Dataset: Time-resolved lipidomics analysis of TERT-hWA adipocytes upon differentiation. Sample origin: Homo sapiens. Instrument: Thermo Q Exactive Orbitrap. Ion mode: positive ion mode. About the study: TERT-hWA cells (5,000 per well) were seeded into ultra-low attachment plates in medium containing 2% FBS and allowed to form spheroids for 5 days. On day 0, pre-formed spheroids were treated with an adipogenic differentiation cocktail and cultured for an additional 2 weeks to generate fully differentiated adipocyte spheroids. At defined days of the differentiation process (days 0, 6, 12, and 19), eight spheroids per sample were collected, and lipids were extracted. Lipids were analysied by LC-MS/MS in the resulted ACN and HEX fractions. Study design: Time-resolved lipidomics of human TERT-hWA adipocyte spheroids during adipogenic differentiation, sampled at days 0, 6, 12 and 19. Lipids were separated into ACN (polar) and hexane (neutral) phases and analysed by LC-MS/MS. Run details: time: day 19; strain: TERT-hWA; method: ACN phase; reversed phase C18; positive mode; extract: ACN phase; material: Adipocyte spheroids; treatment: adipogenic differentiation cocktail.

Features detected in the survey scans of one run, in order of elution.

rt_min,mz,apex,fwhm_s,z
28.15,560.4238,5.2e4,42,-
28.20,397.1842,9.4e4,835,-
28.20,321.2059,7.3e4,378,-
28.20,287.1479,5.3e4,13,-
28.24,300.2022,1.4e5,1011,-
28.24,262.1654,1.2e5,638,-
28.24,322.8688,5.9e4,138,-
28.24,369.2979,4.9e4,19,-
28.24,429.8441,4.9e4,32,-
28.29,295.1900,6.7e4,609,-
28.29,281.2111,5.9e4,29,-
28.29,311.2949,5.6e4,48,-
28.29,364.2572,5.4e4,59,-
28.29,256.1628,5.2e4,37,-
28.29,688.5220,4.9e4,56,-
28.29,284.2224,4.6e4,13,-
28.33,281.2478,1.2e5,971,-
28.33,320.8717,9.3e4,229,-
28.33,377.3268,8.0e4,798,-
28.33,341.2674,4.9e4,48,-
28.33,563.8229,4.8e4,19,-
28.37,402.8249,8.0e4,877,-
28.37,353.2303,5.5e4,32,-
28.42,344.1049,1.3e5,1263,-
28.42,310.2006,7.5e4,263,-
28.42,271.2272,7.0e4,928,-
28.42,334.3320,4.9e4,32,-
28.46,479.3937,1.1e5,412,-
28.46,260.1941,9.7e4,691,-
28.51,352.2483,1.2e5,699,-
28.51,317.3055,9.9e4,758,-
28.51,267.2321,7.5e4,170,-
28.51,381.3413,6.1e4,444,-
28.51,268.1993,5.8e4,53,-
28.55,764.5754,1.6e5,489,-
28.55,492.4421,1.6e5,367,-
28.55,290.9527,6.2e4,64,-
28.55,332.8404,6.1e4,53,-
28.55,360.2016,4.9e4,37,-
28.60,319.2248,1.7e5,926,-
28.60,279.2322,1.6e5,800,-
28.60,378.2129,1.4e5,611,-
28.60,256.2639,1.3e5,966,-
28.60,362.2168,1.2e5,580,-
28.60,265.1422,9.7e4,760,-
28.60,538.8007,5.8e4,42,-
28.60,297.2058,5.6e4,69,-
28.60,477.3334,5.4e4,128,-
28.60,257.2116,5.2e4,35,-
28.60,290.2776,5.2e4,21,-
28.60,419.3523,4.8e4,16,-
28.60,365.3461,4.7e4,13,-
28.64,319.2847,6.4e4,439,-
28.64,399.2501,6.0e4,75,-
28.64,302.1597,4.7e4,11,-
28.68,252.9976,1.6e5,665,-
28.68,336.2022,1.3e5,463,-
28.68,283.1757,6.9e4,120,-
28.68,493.8946,5.2e4,53,-
28.68,307.3044,5.1e4,32,-
28.73,395.3567,1.4e5,837,-
28.73,320.2072,9.7e4,680,-
28.73,400.2976,7.8e4,349,-
28.73,493.4453,6.7e4,106,-
28.73,300.1811,5.6e4,72,-
28.77,314.1964,1.6e5,638,-
28.77,285.9650,1.3e5,375,-
28.77,644.4955,1.1e5,869,-
28.77,388.2548,7.7e4,566,-
28.77,524.8348,6.4e4,200,-
28.77,536.8040,5.7e4,40,-
28.77,322.2958,5.3e4,77,-
28.77,371.8852,4.7e4,24,-
28.82,480.1587,7.4e4,821,-
28.82,306.2428,7.1e4,101,-
28.86,335.2216,1.4e5,672,-
28.86,628.1938,5.1e4,19,-
28.91,414.3135,1.6e5,593,-
28.91,320.2436,8.0e4,683,-
28.91,303.9853,7.6e4,386,-
28.91,300.2172,7.0e4,80,-
28.91,463.1317,6.5e4,144,-
28.91,688.5218,5.2e4,29,-
28.95,379.2531,7.3e4,558,-
28.95,279.1803,7.1e4,218,-
28.95,498.4009,6.0e4,157,-
28.99,398.8881,1.7e5,423,-
28.99,251.2007,1.3e5,675,-
28.99,453.3987,1.1e5,752,-
28.99,468.8157,7.2e4,745,-
28.99,389.1125,5.7e4,27,-
29.04,304.1759,1.1e5,696,-
29.04,470.8126,7.3e4,439,-
29.04,272.2226,5.3e4,32,-
29.04,408.3326,5.3e4,64,-
29.08,315.2534,1.6e5,723,-
29.08,646.4603,6.8e4,173,-
29.13,470.2466,9.6e4,606,-
29.13,297.2793,7.6e4,402,-
29.13,279.1943,5.8e4,53,-
29.13,305.2456,5.6e4,77,-
29.13,291.1570,5.4e4,21,-
29.13,334.8375,5.3e4,82,-
29.17,310.2231,8.3e4,784,-
29.17,405.2643,6.7e4,40,-
29.17,273.1391,5.4e4,40,-
29.17,284.3315,4.9e4,43,-
29.21,541.4513,7.1e4,950,-
29.21,353.1942,6.2e4,306,-
29.21,292.1758,5.5e4,35,-
29.21,336.2385,5.4e4,45,-
29.21,329.2110,5.3e4,27,-
29.26,600.4690,1.7e5,973,-
29.26,420.2602,7.5e4,574,-
29.26,272.2588,6.0e4,93,-
29.26,387.1362,5.8e4,152,-
29.30,828.8111,5.9e4,35,-
29.30,341.2673,5.0e4,24,-
29.35,326.2690,1.0e5,622,-
29.35,330.1702,7.7e4,734,-
29.35,400.8848,6.6e4,181,-
29.35,628.1943,6.1e4,37,-
29.35,476.4193,5.5e4,48,-
29.35,332.8403,5.2e4,35,-
29.39,366.2643,1.2e5,494,-
29.39,383.1689,9.1e4,715,-
29.39,316.2122,6.4e4,285,-
29.39,257.1750,6.4e4,239,-
29.39,307.1521,6.3e4,45,-
29.39,402.3582,5.5e4,93,-
29.39,362.2275,4.9e4,27,-
29.44,439.3831,1.6e5,909,-
29.44,750.5596,7.7e4,370,-
29.44,285.1694,7.3e4,712,-
29.44,286.1654,6.2e4,114,-
29.44,672.5264,6.0e4,64,-
29.44,263.1636,5.6e4,72,-
29.44,432.2816,5.2e4,19,-
29.48,288.1808,1.3e5,950,-
29.48,478.1790,9.2e4,731,-
29.48,299.2584,8.9e4,779,-
29.48,497.4251,8.7e4,704,-
29.48,416.3743,6.7e4,96,-
29.48,371.8852,5.7e4,29,-
29.48,694.8338,5.6e4,24,-
29.48,688.5219,5.5e4,58,-
29.53,585.4773,5.7e4,160,-
29.53,364.1754,5.2e4,35,-
29.57,538.8010,5.6e4,72,-
29.57,311.2949,5.5e4,85,-
29.57,281.2110,5.3e4,61,-
29.57,339.2888,5.0e4,16,-
29.62,478.9276,5.2e4,27,-
29.66,626.2125,6.2e4,74,-
29.66,274.1716,5.6e4,26,-
29.70,469.3937,1.0e5,667,-
29.70,368.2926,7.8e4,484,-
29.70,261.1313,5.8e4,90,-
29.70,346.0323,5.6e4,37,-
29.75,278.1318,9.1e4,508,-
29.75,278.2694,7.5e4,813,-
29.75,257.2115,5.6e4,21,-
29.79,251.1636,1.1e5,813,-
29.79,276.1810,7.4e4,827,-
29.79,328.2487,5.2e4,80,-
29.84,253.1051,7.8e4,657,-
29.84,258.1705,6.9e4,218,-
29.88,369.2977,5.7e4,67,-
29.88,305.1722,5.2e4,13,-
29.88,556.9445,5.2e4,35,-
29.93,255.2322,1.8e5,982,-
29.93,274.8818,1.2e5,747,-
29.93,344.0352,6.5e4,51,-
29.93,330.2642,5.9e4,35,-
29.93,365.1939,5.8e4,27,-
29.93,267.2688,5.7e4,64,-
29.97,483.4096,1.5e5,1150,-
29.97,260.1498,1.1e5,720,-
29.97,317.1362,9.3e4,856,-
29.97,283.2261,8.4e4,888,-
29.97,311.2206,7.4e4,633,-
29.97,256.1625,4.9e4,45,-
30.01,450.3585,1.5e5,545,-
30.01,372.0666,5.3e4,29,-
30.01,329.2109,5.1e4,32,-
30.06,327.3821,7.0e4,83,-
30.10,466.8758,1.8e5,394,-
30.10,301.9885,6.9e4,146,-
30.10,524.3962,6.8e4,144,-
30.10,672.5266,6.0e4,58,-
30.10,299.1853,5.1e4,21,-
30.15,646.4602,5.4e4,42,-
30.15,588.5533,5.1e4,21,-
30.19,341.1576,1.6e5,723,-
30.19,297.1314,1.3e5,529,-
30.19,293.1963,9.1e4,915,-
30.19,351.1784,7.3e4,380,-
30.19,495.8346,6.3e4,670,-
30.24,261.2429,1.3e5,720,-
30.24,333.3002,1.1e5,904,-
30.24,284.2668,1.0e5,1215,-
30.24,478.9275,5.9e4,35,-
30.24,326.2546,5.7e4,32,-
30.28,279.1943,5.1e4,29,-
30.32,305.2456,6.6e4,32,-
30.32,334.2953,5.0e4,42,-
30.32,803.5447,4.9e4,16,-
30.37,281.1653,1.3e5,686,-
30.37,290.9527,5.9e4,50,-
30.37,606.7883,4.8e4,19,-
30.37,371.8853,4.6e4,29,-
30.41,269.2480,1.8e5,883,-
30.41,344.8662,1.3e5,1118,-
30.41,454.2936,8.0e4,175,-
30.41,337.1627,7.5e4,771,-
30.41,405.2640,5.6e4,37,-
30.41,388.8598,5.5e4,13,-
30.41,305.1723,5.3e4,16,-
30.46,295.1157,1.2e5,710,-
30.46,286.2017,7.7e4,1308,-
30.46,374.0634,5.1e4,16,-
30.50,538.1463,6.6e4,465,-
30.50,272.2226,5.7e4,83,-
30.50,297.2057,5.5e4,96,-
30.54,293.1731,1.3e5,835,-
30.54,293.2100,7.5e4,931,-
30.54,555.1775,5.9e4,67,-
30.54,748.8551,5.8e4,61,-
30.54,286.1655,5.6e4,45,-
30.54,284.3315,5.4e4,122,-
30.54,688.5221,5.3e4,19,-
30.54,307.1520,5.0e4,27,-
30.54,416.3742,4.7e4,27,-
30.59,534.8636,1.3e5,449,-
30.59,271.1533,1.1e5,885,-
30.59,400.2336,1.0e5,784,-
30.59,325.1995,9.6e4,683,-
30.59,427.8472,7.5e4,468,-
30.59,277.1780,7.4e4,835,-
30.59,330.2642,5.9e4,77,-
30.59,585.4764,5.7e4,56,-
30.59,300.1138,5.4e4,35,-
30.59,567.8928,5.1e4,21,-
30.63,513.4200,1.0e5,736,-
30.63,288.2255,8.7e4,492,-
30.63,289.1778,6.8e4,106,-
30.63,498.4008,6.7e4,53,-
30.63,279.1943,6.0e4,30,-
30.63,369.2978,5.4e4,40,-
30.68,527.4357,1.4e5,880,-
30.68,309.2840,7.2e4,197,-
30.68,365.1939,5.7e4,51,-
30.68,752.7918,5.4e4,24,-
30.72,261.1314,6.4e4,40,-
30.72,386.9192,5.4e4,30,-
30.72,568.3258,5.3e4,35,-
30.77,376.2335,8.7e4,688,-
30.77,455.3141,7.5e4,776,-
30.77,290.9527,5.6e4,27,-
30.77,563.8224,5.6e4,162,-
30.77,493.8947,5.2e4,24,-
30.77,323.1828,5.2e4,16,-
30.81,299.1471,1.6e5,808,-
30.81,323.1470,1.2e5,800,-
30.81,305.2455,5.2e4,19,-
30.81,307.3042,4.9e4,53,-
30.81,329.2110,4.6e4,22,-
30.86,285.1313,1.6e5,704,-
30.86,339.1419,1.4e5,619,-
30.86,295.1520,1.2e5,955,-
30.86,399.2500,7.0e4,189,-
30.86,281.2110,5.1e4,27,-
30.90,412.8538,1.6e5,1223,-
30.90,308.9406,1.3e5,380,-
30.90,626.2124,7.3e4,101,-
30.90,267.2321,7.0e4,130,-
30.90,456.2305,6.8e4,61,-
30.90,353.2303,5.8e4,114,-
30.90,378.9009,4.8e4,22,-
30.95,306.9436,1.3e5,428,-
30.95,279.1211,7.9e4,633,-
30.95,326.2545,5.3e4,85,-
30.99,325.1628,1.3e5,784,-
30.99,400.8847,6.7e4,21,-
30.99,322.2958,6.1e4,24,-
30.99,256.1625,5.9e4,24,-
30.99,291.1570,5.9e4,83,-
30.99,287.1476,4.9e4,29,-
31.04,348.2022,7.2e4,513,-
31.04,832.2422,6.7e4,287,-
31.04,283.1755,6.2e4,125,-
31.04,306.2427,6.2e4,122,-
31.04,272.2588,5.5e4,21,-
31.08,305.1722,5.5e4,66,-
31.13,646.4604,5.0e4,19,-
31.17,286.9077,1.2e5,292,-
31.17,343.1734,1.1e5,580,-
31.17,297.2058,5.0e4,29,-
31.21,273.1391,6.2e4,69,-
31.21,327.3821,5.9e4,50,-
31.21,418.2441,5.8e4,64,-
31.21,272.2226,5.8e4,50,-
31.21,252.0508,5.7e4,109,-
31.26,281.1365,9.7e4,712,-
31.26,462.1474,8.6e4,168,-
31.26,399.2004,7.9e4,704,-
31.26,497.3982,7.4e4,367,-
31.26,302.1594,4.9e4,43,-
31.26,391.3114,4.5e4,29,-
31.30,329.1576,1.6e5,646,-
31.30,672.5266,6.1e4,56,-
31.30,349.2373,5.7e4,42,-
31.35,311.1846,8.7e4,760,-
31.35,546.9148,6.1e4,19,-
31.35,339.2890,5.2e4,19,-
31.35,524.8350,5.0e4,19,-
31.35,329.1951,4.5e4,21,-
31.35,439.2314,4.4e4,13,-
31.39,709.8259,7.9e4,234,-
31.39,371.8851,6.3e4,48,-
31.39,307.1520,5.7e4,80,-
31.43,305.2456,8.4e4,24,-
31.43,352.2340,5.9e4,101,-
31.48,386.1519,1.3e5,1512,-
31.52,274.1652,1.5e5,633,-
31.52,567.3221,1.4e5,853,-
31.52,571.4620,1.2e5,731,-
31.52,548.8293,1.1e5,282,-
31.52,536.8037,7.0e4,114,-
31.52,339.1785,6.4e4,452,-
31.52,555.1776,6.1e4,90,-
31.52,328.2485,5.9e4,16,-
31.52,334.2953,5.9e4,48,-
31.52,316.2122,5.5e4,19,-
31.57,353.1576,8.0e4,688,-
31.57,738.8260,7.5e4,175,-
31.57,300.2170,6.0e4,13,-
31.57,301.9886,5.7e4,19,-
31.57,665.4613,5.5e4,19,-
31.57,378.3214,4.9e4,24,-
31.61,584.4742,1.6e5,966,-
31.61,432.9192,5.5e4,16,-
31.61,410.9406,5.4e4,13,-
31.65,377.2690,7.8e4,85,-
31.65,560.5219,6.0e4,122,-
31.65,300.1139,5.3e4,29,-
31.70,480.8415,1.5e5,309,-
31.70,394.3017,9.8e4,1276,-
31.70,367.1733,9.5e4,811,-
31.70,353.1943,6.7e4,40,-
31.70,336.2385,5.7e4,58,-
31.70,304.2126,5.6e4,82,-
31.74,301.1636,6.7e4,481,-
31.74,468.8157,6.1e4,77,-
31.74,357.2041,5.4e4,26,-
31.74,290.9529,5.0e4,24,-
31.74,284.3315,5.0e4,27,-
31.79,463.1316,6.4e4,194,-
31.79,252.0508,6.3e4,45,-
31.79,498.4008,5.9e4,53,-
31.79,297.2055,5.8e4,45,-
31.79,302.1599,5.4e4,29,-
31.83,546.8323,1.9e5,295,-
31.83,391.1077,1.3e5,880,-
31.83,288.2173,6.8e4,394,-
31.83,305.2456,6.6e4,58,-
31.83,628.1942,6.2e4,34,-
31.83,470.8127,6.1e4,120,-
31.83,568.3254,5.3e4,50,-
31.83,290.2774,4.9e4,29,-
31.88,284.9936,1.5e5,598,-
31.88,324.2750,1.4e5,875,-
31.88,327.1786,1.2e5,704,-
31.88,268.1757,8.1e4,1003,-
31.88,777.8133,7.7e4,64,-
31.88,300.1811,6.8e4,157,-
31.88,563.3710,6.8e4,48,-
31.88,274.1716,6.6e4,32,-
31.92,415.2731,1.9e5,1147,-
31.92,276.1447,6.1e4,69,-
31.92,346.0321,5.1e4,48,-
31.92,659.5139,5.1e4,21,-
31.96,267.1581,1.3e5,947,-
31.96,332.0060,9.9e4,588,-
31.96,670.8384,8.5e4,237,-
31.96,315.1500,7.6e4,768,-
31.96,322.2957,5.9e4,37,-
32.01,588.5532,7.7e4,85,-
32.01,555.4666,6.9e4,255,-
32.01,301.9883,5.9e4,32,-
32.05,349.0605,1.7e5,933,-
32.05,260.1861,1.6e5,742,-
32.05,303.2898,8.8e4,712,-
32.05,585.4502,7.3e4,372,-
32.05,400.8850,6.0e4,50,-
32.05,380.2285,5.6e4,66,-
32.05,319.2846,5.5e4,45,-
32.05,363.3111,5.4e4,19,-
32.05,286.1653,5.3e4,77,-
32.10,385.2355,1.1e5,971,-
